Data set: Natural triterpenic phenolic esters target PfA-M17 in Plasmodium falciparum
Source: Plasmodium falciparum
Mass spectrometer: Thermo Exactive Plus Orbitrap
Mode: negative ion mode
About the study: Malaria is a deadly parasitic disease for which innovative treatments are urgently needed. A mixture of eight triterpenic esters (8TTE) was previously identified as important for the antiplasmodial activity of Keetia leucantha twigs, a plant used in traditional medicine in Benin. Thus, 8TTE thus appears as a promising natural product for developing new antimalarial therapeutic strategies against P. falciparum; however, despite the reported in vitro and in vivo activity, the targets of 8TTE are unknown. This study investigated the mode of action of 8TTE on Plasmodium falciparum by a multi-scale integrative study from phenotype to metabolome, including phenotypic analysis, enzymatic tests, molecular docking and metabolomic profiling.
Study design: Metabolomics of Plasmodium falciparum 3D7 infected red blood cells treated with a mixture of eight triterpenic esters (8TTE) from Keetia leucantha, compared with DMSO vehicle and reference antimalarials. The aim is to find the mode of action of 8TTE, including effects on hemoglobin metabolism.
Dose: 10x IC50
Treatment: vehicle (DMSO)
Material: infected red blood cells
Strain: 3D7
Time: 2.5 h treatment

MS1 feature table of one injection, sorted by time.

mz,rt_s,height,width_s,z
767.421,828,3.9e5,8,-
350.970,828,3.8e5,3,-
536.911,828,1.7e6,6,1
350.934,828,7.7e5,8,-
350.910,829,2.9e6,6,-
350.931,829,1.8e6,9,-
189.076,829,8.8e5,7,-
370.977,829,7.1e5,3,-
579.793,829,3.7e5,17,-
131.071,829,9.1e5,2,-
514.950,829,8.3e5,6,-
338.987,830,1.3e6,6,-
538.861,830,8.0e5,6,1
626.842,830,6.6e5,6,1
133.014,830,4.1e5,12,-
174.939,830,1.2e6,3,-
450.880,830,5.6e5,6,-
160.024,830,5.4e5,7,-
201.411,830,4.2e5,19,-
714.824,830,4.2e5,5,-
186.935,831,1.1e6,6,-
726.803,831,7.7e5,6,-
129.055,831,6.0e5,29,-
274.980,831,4.4e5,5,-
191.019,832,3.7e6,3,-
374.877,832,3.4e6,7,1
550.840,832,1.3e6,6,-
264.951,832,6.7e5,7,-
235.986,833,7.5e5,5,-
175.020,833,7.8e5,10,-
202.035,833,4.2e5,5,-
173.081,834,3.0e6,5,-
218.138,834,3.3e6,3,-
182.996,834,1.9e6,5,1
205.034,834,1.2e6,6,1
403.830,834,1.0e6,41,-
155.071,834,8.8e5,5,-
742.065,834,7.4e5,6,1
131.071,835,3.7e6,7,1
136.076,835,9.8e5,12,1
174.969,835,5.3e5,3,-
200.952,836,1.1e6,6,-
402.993,836,1.0e6,5,1
228.195,836,1.9e6,8,-
272.923,836,1.8e6,2,-
111.008,837,1.1e6,3,-
366.982,837,1.0e6,5,1
154.998,837,6.8e5,3,-
174.113,837,4.3e5,59,-
268.227,837,4.0e5,7,-
155.071,837,3.7e6,4,-
194.926,838,3.0e6,2,-
232.045,838,7.5e5,5,-
174.939,838,5.6e5,5,-
219.142,838,4.5e5,31,-
320.977,838,4.1e5,5,-
184.975,838,3.8e5,5,-
170.996,838,1.3e6,2,-
124.972,838,4.5e5,2,-
115.039,839,6.9e5,5,-
270.975,840,2.4e6,2,1
111.008,840,2.0e6,6,1
174.959,840,1.9e6,14,-
154.998,840,1.4e6,6,1
348.972,840,6.0e5,6,-
191.024,840,5.8e5,10,-
426.915,841,1.6e6,5,-
196.922,841,1.2e6,5,-
624.849,841,1.1e6,5,-
140.966,841,1.1e6,6,-
124.973,841,1.0e6,3,-
288.986,841,6.1e5,6,-
370.890,841,5.5e5,4,-
302.232,842,3.7e6,13,1
131.071,843,1.7e6,5,-
203.055,843,7.3e5,6,-
232.154,844,4.0e6,12,-
218.139,844,3.5e6,30,-
141.055,844,1.9e6,7,1
156.102,844,9.3e5,12,-
202.107,844,6.9e5,10,1
174.972,844,4.4e5,5,-
347.170,845,1.4e6,6,1
158.118,846,2.5e6,55,-
205.034,846,1.2e6,7,1
406.243,846,6.0e5,8,-
129.091,846,3.8e5,8,-
380.104,847,3.0e6,6,1
170.996,847,2.4e6,10,-
396.098,848,5.3e5,6,-
174.973,848,4.7e5,3,-
131.071,849,3.9e6,10,-
260.149,849,1.5e6,32,1
200.128,849,7.9e5,14,-
246.170,849,9.6e5,58,1
156.066,849,3.9e5,7,-
166.974,850,2.1e6,5,1
474.031,850,8.2e5,6,1
342.938,850,5.8e5,6,-
200.985,850,5.5e5,6,-
264.941,850,5.3e5,6,-
189.076,851,7.5e5,18,1
244.190,851,6.6e5,52,1
268.190,852,1.7e6,9,1
200.165,852,5.3e5,61,-
129.019,852,3.8e5,10,-
230.175,853,1.1e6,56,-
165.018,853,6.1e5,5,-
272.222,853,1.2e6,10,1
276.987,854,3.0e6,3,-
168.981,854,1.4e6,5,-
161.081,855,3.4e6,8,1
261.133,855,6.3e5,47,1
232.118,855,5.9e5,59,-
452.950,855,3.7e5,5,-
143.071,856,2.0e6,9,1
601.983,856,9.2e5,5,1
163.039,856,4.8e5,7,-
219.086,856,4.2e5,30,-
256.191,856,4.1e5,14,-
174.940,856,3.6e5,4,-
426.020,856,3.7e6,6,1
304.175,856,3.0e6,11,1
332.206,856,5.6e5,46,1
245.138,856,4.0e5,42,-
276.197,857,5.0e5,41,1
196.938,858,1.5e6,62,-
303.082,858,4.3e5,6,-
175.060,858,3.9e5,7,-
235.117,859,5.1e5,63,-
319.175,859,4.5e5,7,-
390.248,859,4.1e5,9,1
143.034,860,2.0e6,2,-
203.091,860,6.0e5,17,-
378.248,860,7.3e5,9,1
157.086,861,3.3e6,7,1
291.180,861,4.3e5,6,1
231.013,861,3.7e5,6,-
182.988,861,2.2e6,4,-
174.959,862,1.4e6,7,-
400.232,863,5.4e5,8,1
501.425,863,4.3e5,9,-
215.175,863,3.9e5,38,-
217.088,864,7.2e5,7,-
329.159,864,6.9e5,7,1
314.196,864,5.7e5,9,1
145.083,864,5.6e5,5,-
331.175,864,5.5e5,8,1
237.073,864,3.8e5,7,-
388.232,864,1.8e6,9,1
384.238,864,8.2e5,7,1
339.066,864,7.3e5,8,-
212.128,864,6.8e5,23,1
182.988,865,3.5e6,3,-
511.409,865,1.4e6,7,1
175.096,867,3.5e6,17,-
228.159,867,2.5e6,32,-
228.196,867,1.9e6,44,-
163.039,867,7.1e5,5,1
211.097,867,5.9e5,7,-
155.074,867,5.9e5,10,-
251.175,867,4.9e5,7,1
355.331,868,2.5e6,10,1
158.081,868,8.5e5,6,-
155.067,868,5.9e5,2,-
391.308,868,2.0e6,11,1
443.383,868,9.5e5,10,1
243.008,869,7.0e5,21,-
305.043,870,1.3e6,6,1
329.279,870,1.1e6,29,1
157.050,870,5.9e5,8,-
298.201,870,5.7e5,11,1
112.985,871,5.8e5,26,-
196.975,872,3.2e6,5,1
268.131,873,1.9e6,16,-
292.175,873,1.3e6,16,-
300.180,873,6.6e5,20,-
320.206,873,6.2e5,16,-
219.086,873,4.4e5,31,-
202.144,873,3.8e5,30,-
256.227,874,6.2e5,10,1
144.102,874,5.1e5,25,-
289.212,874,3.8e5,64,-
270.128,875,5.2e5,17,-
208.133,877,3.0e6,10,1
129.055,877,2.9e6,6,1
127.076,877,1.9e6,25,1
422.086,877,9.1e5,6,1
316.248,877,4.0e5,10,-
169.047,877,1.0e6,46,1
205.071,877,4.2e5,6,-
228.123,877,4.0e5,9,-
217.071,878,3.6e6,2,-
258.206,878,5.7e5,17,1
244.154,879,2.0e6,39,1
343.259,879,4.0e5,48,-
243.170,879,5.9e5,16,-
302.159,879,4.9e5,13,1
216.123,879,3.8e5,19,-
121.029,880,4.2e6,2,-
401.337,880,1.0e6,36,1
280.131,880,8.4e5,18,1
387.285,882,3.8e5,22,-
366.190,883,3.9e5,5,-
383.290,883,3.7e5,10,-
354.191,883,4.3e5,6,1
159.102,884,3.9e6,5,-
187.060,884,8.3e5,6,1
345.238,884,4.2e5,24,-
355.259,884,3.8e6,9,1
233.102,884,2.4e6,62,1
359.254,884,2.1e6,21,1
299.232,884,1.0e6,24,1
284.222,884,9.8e5,12,1
341.243,884,8.3e5,46,1
350.196,884,5.5e5,6,1
335.209,884,5.5e5,19,1
242.139,885,7.1e5,19,1
174.952,886,8.6e5,9,-
300.217,886,4.6e5,20,1
275.149,887,4.6e5,69,-
345.012,887,1.7e6,5,1
170.118,887,1.1e6,52,-
188.092,888,3.7e5,7,-
230.139,889,1.3e6,6,1
198.113,889,9.6e5,28,-
143.107,889,6.6e5,9,-
305.043,889,2.8e6,5,1
143.071,889,2.7e6,7,1
286.237,890,4.1e6,8,1
187.097,890,2.7e6,10,1
141.016,890,2.3e6,62,-
174.959,890,7.2e5,6,-
282.206,891,4.2e6,8,1
333.190,891,9.2e5,8,1
343.097,891,9.1e5,7,-
404.263,891,5.9e5,7,1
344.223,891,4.5e5,7,1
459.342,891,4.3e5,7,1
392.264,891,2.4e6,7,1
203.109,891,1.2e6,8,-
241.105,891,1.1e6,6,1
221.119,891,7.0e5,7,-
358.222,891,5.8e5,8,1
357.047,891,4.9e5,7,-
327.197,892,6.5e5,5,1
315.180,893,1.7e6,5,1
317.195,893,8.0e5,7,1
186.076,894,4.5e5,6,-
386.253,895,2.1e6,6,1
384.238,895,1.8e6,6,1
165.018,895,1.2e6,2,-
388.233,895,6.4e5,7,1
224.128,895,4.6e5,13,-
225.160,895,4.3e5,11,1
139.076,895,8.5e5,9,1
390.248,895,5.2e5,7,1
219.103,895,3.8e5,5,-
316.211,896,2.5e6,14,1
264.136,896,2.0e6,15,1
242.211,896,1.1e6,11,1
258.133,896,4.4e5,25,-
166.022,896,2.1e6,2,-
214.180,897,3.1e6,4,-
226.144,897,2.3e6,7,1
286.165,897,1.2e6,7,1
273.181,897,3.8e5,25,-
204.123,898,3.8e5,14,-
121.029,900,3.8e6,3,-
284.222,900,2.1e6,8,1
331.259,900,5.5e5,8,1
304.194,900,3.9e5,12,-
345.274,903,2.7e6,9,1
214.180,903,2.7e6,10,-
303.191,903,2.5e6,13,-
243.170,903,6.0e5,32,1
258.206,903,1.1e6,10,1
285.253,903,4.2e5,9,-
320.061,904,1.2e6,6,1
333.190,904,5.2e5,6,-
406.243,904,7.6e5,8,1
143.071,905,2.5e6,9,1
347.170,905,2.1e6,5,1
319.175,905,9.8e5,5,1
371.026,905,4.7e5,5,-
374.253,905,3.8e5,10,1
225.112,906,2.2e6,3,1
402.248,906,1.5e6,8,1
247.117,906,6.8e5,7,1
254.980,906,3.7e5,5,-
291.180,906,3.9e5,6,1
188.092,907,3.1e6,2,1
170.082,907,1.3e6,2,-
300.180,908,6.1e5,9,1
188.092,909,3.8e6,4,1
156.945,909,3.3e6,11,-
191.019,909,2.8e6,5,-
168.102,909,4.6e5,8,1
155.071,910,3.3e6,3,-
174.084,910,3.3e6,5,-
217.071,910,2.6e6,2,-
287.196,910,5.6e5,9,1
201.076,910,3.7e5,6,-
274.165,911,2.7e6,3,-
142.123,911,1.2e6,15,1
191.091,911,2.8e6,13,-
214.180,911,2.8e6,3,-
159.065,911,2.0e6,2,-
256.227,911,8.7e5,13,1
217.071,912,4.1e6,4,1
172.097,912,1.5e6,14,-
202.107,912,1.2e6,8,1
189.076,912,1.0e6,6,1
142.087,912,6.6e5,9,1
128.107,912,5.5e5,6,-
304.551,912,3.9e5,5,2
159.065,914,3.1e6,5,1
284.222,915,3.1e6,7,1
137.024,916,2.8e6,2,-
302.232,917,9.0e5,8,-
328.248,917,3.1e6,10,1
300.217,917,9.5e5,7,1
169.086,917,5.6e5,6,1
187.097,918,4.1e6,6,1
137.024,918,3.8e6,3,1
274.165,918,3.4e6,20,1
481.975,918,2.8e6,5,1
171.066,918,1.4e6,6,1
203.091,919,5.1e5,16,1
465.980,919,4.6e5,6,-
230.139,921,6.3e5,9,1
266.115,921,5.9e5,8,1
137.060,921,4.6e5,9,-
290.160,921,1.1e6,8,1
182.118,921,7.2e5,9,1
375.248,922,5.3e5,7,1
226.144,922,3.6e6,9,1
286.165,922,1.5e6,14,1
185.081,922,1.5e6,3,-
420.258,922,9.0e5,15,1
155.126,922,7.1e5,9,-
404.263,922,3.7e5,8,1
306.191,923,2.6e6,11,1
406.279,923,5.0e5,12,1
162.982,924,6.7e5,5,-
334.222,924,4.0e5,12,1
390.248,924,2.3e6,5,1
191.092,925,2.1e6,8,-
521.981,925,2.0e6,6,1
300.180,925,7.7e5,10,1
185.081,925,2.6e6,6,1
168.102,925,4.4e5,11,1
432.258,926,5.0e5,6,1
491.332,926,5.0e5,6,1
286.932,926,4.9e5,6,-
440.914,926,2.8e6,6,1
166.974,926,1.2e6,6,-
530.909,926,7.0e5,4,-
402.993,926,6.1e5,6,1
246.176,926,4.7e5,7,1
658.922,927,4.6e5,6,1
246.164,928,5.0e5,9,-
158.118,928,2.6e6,12,1
141.091,929,9.5e5,9,-
208.133,929,7.2e5,6,1
302.196,929,3.9e5,24,-
228.159,929,2.6e6,3,-
214.180,929,2.1e6,3,-
345.238,929,1.3e6,17,1
229.143,929,7.1e5,17,-
288.180,930,4.0e6,20,-
289.164,930,2.0e6,13,1
186.113,930,1.7e6,5,1
135.045,930,6.1e5,3,1
184.097,930,4.9e5,4,-
196.133,930,3.9e5,5,-
258.170,930,4.8e5,7,-
198.149,930,3.9e5,15,-
703.931,933,4.6e5,7,1
547.731,933,3.9e5,7,2
681.949,933,2.7e6,6,1
300.253,933,1.1e6,10,1
527.968,933,9.8e5,7,1
426.020,934,8.6e5,6,1
480.980,936,1.5e6,6,1
357.274,937,5.1e5,12,1
288.144,937,4.0e5,8,1
285.253,937,3.9e5,16,1
411.394,937,7.6e5,9,1
283.238,937,4.4e5,12,1
314.196,938,3.7e5,24,1
516.122,939,6.7e5,5,1
330.909,939,1.0e6,5,1
489.992,940,6.7e5,6,1
404.264,940,2.2e6,6,1
298.237,941,2.8e6,7,1
545.415,942,5.9e5,7,1
256.227,944,2.2e6,7,1
415.352,948,2.0e6,20,1
355.332,948,6.3e5,18,1
